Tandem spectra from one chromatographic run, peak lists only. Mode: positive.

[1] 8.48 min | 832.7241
184.0740|136
185.0776|47
186.0770|28
195.0357|16
649.5157|19
670.6064|5
772.5984|22
773.4991|20
774.6343|10
789.5808|10
814.7119|10
829.7046|15
830.0222|9
832.7197|999

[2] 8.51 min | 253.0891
59.0632|464
88.9376|32
114.9513|27
116.9687|737
134.9792|70
152.9898|27
195.0365|999
253.0895|120

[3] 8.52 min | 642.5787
313.2736|119
339.2893|85
340.2951|166
341.3016|220
342.3051|164
343.3104|86
369.3348|147
383.3104|24
606.5591|36
607.5557|999
625.5672|56

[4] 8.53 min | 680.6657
59.0632|250
264.2681|16
369.3517|7
381.2996|17
383.3156|20
407.3155|15
409.3291|11
435.3483|6
495.2639|32
547.4738|17
551.3300|27
575.5034|25
586.5908|5
604.6011|63
607.3900|41
621.0385|8
622.6085|21
662.6263|9
663.4485|129
670.6091|19
678.4832|13
680.6653|999

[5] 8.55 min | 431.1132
116.9677|143
134.9807|35
152.9894|22
195.0363|655
237.0821|999
431.1100|81

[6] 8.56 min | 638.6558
59.0632|145
264.2701|97
265.2471|56
282.2796|37
313.2632|39
339.2888|637
341.2981|57
368.1685|29
369.3583|29
509.1785|84
509.2071|39
565.2540|98
580.6047|28
602.6058|47
603.5301|999
620.6265|261
620.6617|91
621.3072|217
621.5267|57
621.5480|29
621.5814|38
636.5319|58

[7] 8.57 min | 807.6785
59.0628|35
184.0725|134
185.0730|20
308.2892|25
385.2772|44
430.3216|18
430.3639|25
494.4404|17
507.4019|24
624.5290|29
624.5811|43
645.5393|31
645.6059|26
745.5505|37
747.4921|52
747.5428|72
747.5884|120
747.6238|39
748.5037|55
748.5585|69
772.4466|17
807.6688|999

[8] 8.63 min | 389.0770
116.9683|288
134.9788|39
195.0363|999
371.0554|206

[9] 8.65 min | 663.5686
266.2820|20
278.2846|270
279.2870|201
296.2956|36
297.2988|33
615.6278|21
627.6252|108
645.6356|999

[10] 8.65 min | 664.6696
59.0628|126
267.2853|15
278.2838|92
279.2869|120
280.2914|50
296.2981|18
297.3028|14
298.3014|14
370.3520|18
606.6292|14
616.6349|21
628.6387|51
629.5358|49
645.6454|12
646.6381|600
664.6646|999

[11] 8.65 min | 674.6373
250.2582|23
262.2496|129
264.2713|127
282.2874|25
290.2810|78
292.2898|27
292.3054|40
626.6198|27
638.5946|35
638.6189|74
656.6319|999
657.5852|44

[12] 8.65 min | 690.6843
59.0625|106
337.2742|21
369.3441|19
393.3344|18
417.3317|7
575.4974|9
632.6219|14
632.6411|11
655.5435|8
655.5631|17
655.6140|5
672.5645|8
688.4441|5
690.6861|999

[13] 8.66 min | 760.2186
184.0730|115
221.0834|23
281.0505|79
282.0508|23
283.0476|34
341.0184|39
342.0186|21
343.0178|28
355.0704|33
356.0677|17
357.0718|21
371.0518|24
372.0595|26
416.0366|16
417.0335|31
429.0953|31
430.0861|19
431.0856|47
503.1084|35
504.1100|29
505.1068|58
760.2192|999

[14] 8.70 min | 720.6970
59.0625|82
184.0736|18
195.0341|8
369.3492|27
370.3560|7
579.5323|105
632.6236|6
633.6392|20
644.6089|5
644.6376|27
644.6663|10
660.6218|6
662.6365|14
720.6924|999

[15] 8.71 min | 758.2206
147.0647|37
184.0737|679
207.0347|36
221.0817|84
281.0510|167
341.0069|55
341.0289|45
355.0725|80
359.0394|43
415.0358|50
429.0803|87
429.1053|43
503.1086|180
673.6352|33
741.5283|55
758.2169|999

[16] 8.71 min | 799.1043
217.0177|576
393.0317|29
411.0449|999
587.0524|81
605.0737|288
781.0703|27
799.1013|186

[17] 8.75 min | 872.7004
184.0722|65
195.0349|87
237.0824|345
573.5013|17
575.4932|41
577.5332|12
599.4879|13
599.5150|20
659.6037|24
664.9864|13
692.6841|17
710.6850|14
768.5980|11
770.6114|10
814.6191|18
814.6602|11
814.6949|13
837.7139|18
855.5249|12
855.6969|10
855.7485|9
872.7088|999

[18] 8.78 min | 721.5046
59.0636|315
184.0747|65
184.0829|49
189.1626|49
253.2490|57
313.2998|42
318.2126|106
335.2182|120
335.2264|44
335.2367|109
348.3051|45
369.3495|654
370.3569|999
451.1959|127
451.2195|241
580.5167|58
580.5430|464
622.5178|89
645.6442|91
645.6655|91
704.5344|253

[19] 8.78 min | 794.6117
184.0741|55
418.3255|32
418.3411|59
432.3492|71
478.3521|22
493.3997|31
495.4058|47
521.4244|59
577.5255|49
605.5571|29
734.5913|999
735.6054|40

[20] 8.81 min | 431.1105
116.9680|184
134.9786|29
195.0359|716
237.0832|999
431.1061|95

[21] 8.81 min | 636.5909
236.2377|38
250.2536|189
252.2692|28
264.2695|303
268.2630|26
282.2784|51
588.6053|37
600.6041|125
618.6182|999

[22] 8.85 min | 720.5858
59.0622|121
135.1163|34
147.1168|27
161.1317|25
184.0742|36
266.2827|42
267.2867|24
308.2975|25
317.2104|66
335.2212|84
339.2902|27
347.2979|46
369.3538|999
421.3321|28
579.5380|303
603.6170|65
605.5424|25
620.6362|38
621.6392|336
644.6450|39
703.5667|164
720.5820|838

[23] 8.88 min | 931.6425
59.0628|93
184.0731|69
195.0364|216
253.0889|999
577.5310|80
578.5166|175
604.5536|55
614.4793|55
660.6268|48
737.5746|152
737.6060|223
737.6297|70
737.6540|74
827.5921|53
871.5228|55
871.5475|131
871.5949|204
871.6453|102
873.5789|66
873.7416|66
896.6847|74
931.6433|382

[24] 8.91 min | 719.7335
59.0637|30
266.2782|40
282.2849|39
354.3672|29
369.3421|25
370.3688|30
602.6203|213
604.5562|47
620.6290|999
633.6403|75
684.6080|32
702.5923|42
719.7332|179

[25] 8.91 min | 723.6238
59.0627|171
323.2281|13
369.3612|6
370.3504|9
370.3659|7
371.3589|8
454.2333|11
580.3712|9
608.5553|8
608.5754|13
632.6549|5
636.6254|18
663.4639|9
663.5226|21
706.5049|168
706.5536|8
706.5880|6
721.2539|10
723.6185|999

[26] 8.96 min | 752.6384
103.0878|89
264.2650|354
265.2729|291
266.2766|160
361.2795|93
392.2939|97
432.3387|189
433.3539|151
436.3510|108
523.4673|201
549.4970|109
551.4928|82
616.6059|90
617.6470|128
632.6380|345
633.6306|416
634.6459|344
635.6415|999
652.6386|138
653.6437|142
653.6672|176
717.5544|83

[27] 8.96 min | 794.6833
184.0723|176
310.3109|70
387.2883|57
493.3816|106
493.3980|110
495.3932|112
495.4149|115
521.4178|71
549.4893|51
575.4736|79
605.5295|85
605.5543|134
633.6311|55
650.6667|46
677.6530|38
699.2877|77
732.6388|39
734.5875|30
734.6141|69
735.4915|49
777.6438|91
794.6888|999

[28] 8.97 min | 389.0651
116.9685|276
134.9794|41
195.0370|999
371.0562|212
389.0671|64

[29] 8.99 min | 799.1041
217.0183|643
393.0365|35
411.0463|999
587.0627|59
605.0725|331
799.1027|168

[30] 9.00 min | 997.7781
59.0634|45
195.0350|47
371.0720|49
389.0651|53
389.0826|33
427.3442|35
429.3742|999
430.3600|31
445.3643|746
463.3784|65
485.4124|37
488.4353|33
503.4217|60
504.4326|48
803.6244|57
935.6812|68
937.5483|35
937.5710|31
937.6123|103
939.7040|68
979.8278|40
979.8554|65

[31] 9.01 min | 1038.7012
116.9684|28
195.0364|563
310.3084|31
371.0539|727
389.0648|999
429.3654|31
445.3671|29
613.5482|22
614.5515|27
844.6411|20
844.6725|52
844.7117|27
978.5619|34
985.7772|24
1021.7882|28
1021.8340|75
1021.9156|21
1038.7012|162

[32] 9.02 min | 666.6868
59.0630|88
264.2718|21
265.2740|11
278.2864|21
279.2883|37
280.2980|24
298.3084|22
311.2969|19
316.3268|16
369.3512|113
369.3765|21
393.3349|13
606.9767|16
607.0664|13
618.6312|19
630.6207|23
630.6450|34
631.5585|19
631.5770|17
648.5762|11
648.6537|380
666.6787|999

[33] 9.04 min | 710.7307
59.0629|999
60.0644|89
341.2108|148
342.2120|117
383.3686|187
411.3407|92
412.3443|132
413.3465|98
435.3376|71
436.3491|236
437.3537|241
439.3760|108
523.4687|76
549.4899|130
550.4938|334
551.4902|764
576.5139|89
577.5011|118
605.5425|110
634.6427|160
647.6826|78
652.6608|300

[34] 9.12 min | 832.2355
184.0750|22
207.0325|9
221.0838|35
267.0025|13
281.0515|61
295.1007|13
341.0228|28
355.0703|220
400.9846|10
415.0381|28
429.0883|42
503.1100|35
573.4861|12
577.1148|14
600.5001|16
600.5182|11
601.5008|10
634.6572|10
649.5035|12
772.6094|42
773.5087|10
832.2350|999

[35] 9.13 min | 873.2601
59.0621|82
184.0738|54
195.0363|230
561.4756|14
573.4711|27
575.4709|24
575.5109|39
576.5170|17
577.5271|16
599.4614|14
599.5193|11
600.4993|13
755.7070|15
760.1943|14
813.5775|21
815.6845|44
815.7256|32
837.7315|14
855.7209|15
856.7060|30
856.7493|18
873.2673|999

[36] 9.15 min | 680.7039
59.0628|105
367.3362|66
369.3535|446
370.3763|22
383.3190|24
439.1984|42
495.2654|143
551.3278|204
607.3898|241
622.6507|27
645.5473|91
645.5764|50
645.6041|22
662.6605|82
663.4489|999
680.7002|812

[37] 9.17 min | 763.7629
184.0715|29
252.2703|21
264.2683|169
282.2801|28
628.6325|81
646.6456|999
664.6591|302
763.7626|204

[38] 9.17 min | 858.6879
116.9691|31
184.0725|37
195.0360|602
237.0847|16
601.5138|13
646.6428|32
664.6478|16
675.5447|15
763.5135|23
775.5345|20
793.5416|31
841.6782|30
858.6919|999

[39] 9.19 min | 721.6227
59.0629|149
100.1157|23
184.0695|37
268.2935|103
311.2560|20
338.2682|21
340.2880|21
354.3723|47
365.3186|293
369.3439|59
370.3598|22
397.2713|31
424.3833|24
451.2138|94
451.2345|69
521.5128|26
579.5469|37
580.5394|165
604.6017|38
604.6485|172
622.6486|999
686.6144|116

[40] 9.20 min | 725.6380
59.0623|198
410.4153|7
542.4677|6
542.4910|29
638.5592|8
640.9188|8
665.5524|6
666.4662|14
666.5250|6
690.6320|9
708.6331|7
725.6332|999

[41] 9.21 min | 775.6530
59.0631|61
184.0749|41
185.0748|15
195.0370|6
445.1939|20
445.2105|19
463.2102|7
463.2314|8
478.3788|7
494.4883|10
495.4987|17
551.4995|8
658.6526|33
676.6487|21
676.6700|18
715.4572|189
757.5422|13
757.5662|24
757.7333|12
757.7623|10
773.1268|6
775.6506|999

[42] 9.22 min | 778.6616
193.0166|29
209.0092|26
221.0479|140
237.0418|45
461.3028|50
473.3297|209
489.3331|26
491.3430|75
549.4689|24
549.4943|41
551.5040|22
575.5004|29
577.5168|25
661.6704|49
679.6779|23
725.6161|87
731.5814|31
743.6237|738
760.6517|26
760.7207|43
761.6316|121
778.6593|999

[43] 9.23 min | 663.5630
195.0492|110
217.0181|65
277.2215|73
295.2303|90
367.3407|67
369.3537|520
370.3520|84
383.3502|52
439.1921|175
469.3257|86
495.2722|894
551.3056|103
551.3302|616
607.3641|179
607.3871|526
607.4164|42
628.5960|66
645.5356|45
645.5643|178
645.6216|201
646.5544|89
663.5582|999

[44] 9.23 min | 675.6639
360.3524|694
640.6284|999
658.6386|35
675.6633|210

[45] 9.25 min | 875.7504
195.0357|51
217.0170|497
218.0204|51
575.4950|47
576.4830|28
576.5135|41
602.5302|28
680.6238|187
681.6231|999
858.7087|46
875.7397|225

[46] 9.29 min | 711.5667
313.2747|30
325.2160|60
343.2256|173
409.3302|58
410.3368|56
411.3469|426
412.3508|533
437.3611|551
438.3666|842
440.3748|91
465.3942|28
466.4001|97
494.4318|29
522.4632|36
523.4704|75
524.4767|93
550.4879|90
577.5142|189
578.5202|999
606.5667|100
694.5870|65
709.3033|33

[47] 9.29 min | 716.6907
59.0629|448
714.3965|15
716.6906|999

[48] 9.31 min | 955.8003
59.0616|10
184.0728|83
195.0381|49
237.0842|82
295.2504|11
578.5328|16
640.6235|17
656.4680|23
656.5223|51
699.5746|6
760.6180|18
761.5845|287
859.5682|7
859.5972|7
895.5915|80
895.6817|7
920.7358|61
930.7656|14
938.7114|20
938.7244|68
955.7943|999

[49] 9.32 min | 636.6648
268.2994|200
282.3159|47
286.3088|34
296.3321|16
354.3697|15
368.3878|92
618.6491|364
634.6463|11
636.6631|999

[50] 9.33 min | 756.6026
100.1118|13
184.0733|10
336.1686|8
337.2419|217
355.2530|27
369.3572|9
397.2946|28
416.3061|15
636.5209|9
696.5823|402
756.6057|999

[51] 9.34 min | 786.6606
184.0733|999
465.3957|114
467.4026|58
487.3783|95
489.3940|120
491.4095|62
513.3841|69
515.3969|42
517.4335|36
519.4365|75
545.4558|38
547.4739|90
573.4835|140
575.5022|695
599.5046|87
601.5199|85
627.5365|33
697.5760|45
751.6061|35
768.7178|151
769.6152|77
769.6429|85

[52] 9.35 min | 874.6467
195.0358|88
217.0179|552
575.4945|40
601.5173|37
680.6189|999
857.7346|42
874.6493|967

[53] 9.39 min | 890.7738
261.2210|39
573.4864|144
575.5019|71
576.5052|65
577.5141|219
589.4831|18
590.4853|57
591.4920|95
592.5005|69
593.5033|77
599.5020|137
601.5178|101
602.5203|28
603.5298|60
615.4999|19
616.5006|65
617.5052|97
837.7301|54
855.7399|645
873.7451|108
890.7719|999

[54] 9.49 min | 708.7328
59.0627|100
147.1186|25
201.1657|22
243.2075|30
277.2203|45
295.2191|33
295.2325|48
367.3356|71
369.3510|720
435.3730|45
632.6674|25
655.5279|23
663.5630|52
673.5555|35
673.5915|224
673.6536|23
690.7165|41
691.6019|35
691.6589|24
706.3209|18
706.4265|27
708.7236|999

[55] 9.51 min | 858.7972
116.9686|28
184.0732|35
195.0364|398
196.0402|52
313.2744|25
545.4532|21
547.4714|999
549.4831|483
571.4697|22
573.4791|49
575.5018|251
599.5035|122
601.5204|91
603.5392|21
613.4924|28
627.5232|22
823.6833|44
841.6830|363

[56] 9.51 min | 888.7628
277.2165|145
573.4857|23
575.4984|54
577.5183|321
589.4803|430
591.4992|57
601.5194|49
603.5380|25
615.4982|578
871.7390|999
888.7596|824

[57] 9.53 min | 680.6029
147.1182|23
161.1326|34
243.2109|24
277.2165|145
295.2269|279
369.3519|999
495.2646|43
551.3325|50
607.3895|58
662.6810|23
663.4561|168
663.5679|434

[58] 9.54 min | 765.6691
59.0635|21
466.3989|39
467.3949|24
493.4207|95
494.4287|144
519.4288|42
520.4418|55
522.4519|73
522.4764|34
547.4769|25
548.4776|132
575.5381|37
576.4833|32
579.5029|27
580.5338|66
580.5606|24
680.6020|27
680.6346|46
707.5872|34
748.6090|24
748.6631|24
765.6705|999

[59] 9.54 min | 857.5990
59.0630|75
116.9666|53
184.0756|25
195.0358|835
663.5821|30
761.5110|35
762.5062|148
774.5333|95
792.5673|148
797.4421|45
797.5070|24
797.6389|20
822.5999|49
839.7819|22
840.6041|28
840.6782|89
857.5970|999

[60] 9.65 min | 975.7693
59.0636|25
100.1132|7
217.0182|10
688.4042|10
722.5170|27
769.6435|8
781.5458|68
781.6148|128
781.6467|60
789.5786|8
795.6455|23
795.6725|10
796.6613|8
890.6772|6
893.6980|18
912.5903|12
915.6263|9
915.7277|24
917.7286|18
929.6830|9
958.7401|22
975.7738|999

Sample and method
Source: Homo sapiens
Study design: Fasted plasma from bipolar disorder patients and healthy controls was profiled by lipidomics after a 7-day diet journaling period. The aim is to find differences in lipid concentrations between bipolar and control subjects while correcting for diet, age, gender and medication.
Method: positive mode QTOF
Clinical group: healthy control
Material: fasted plasma
Study: Metabolomics Workbench ST000664 - GNPS - Nutritional Psychiatric Illness Studies
Keywords: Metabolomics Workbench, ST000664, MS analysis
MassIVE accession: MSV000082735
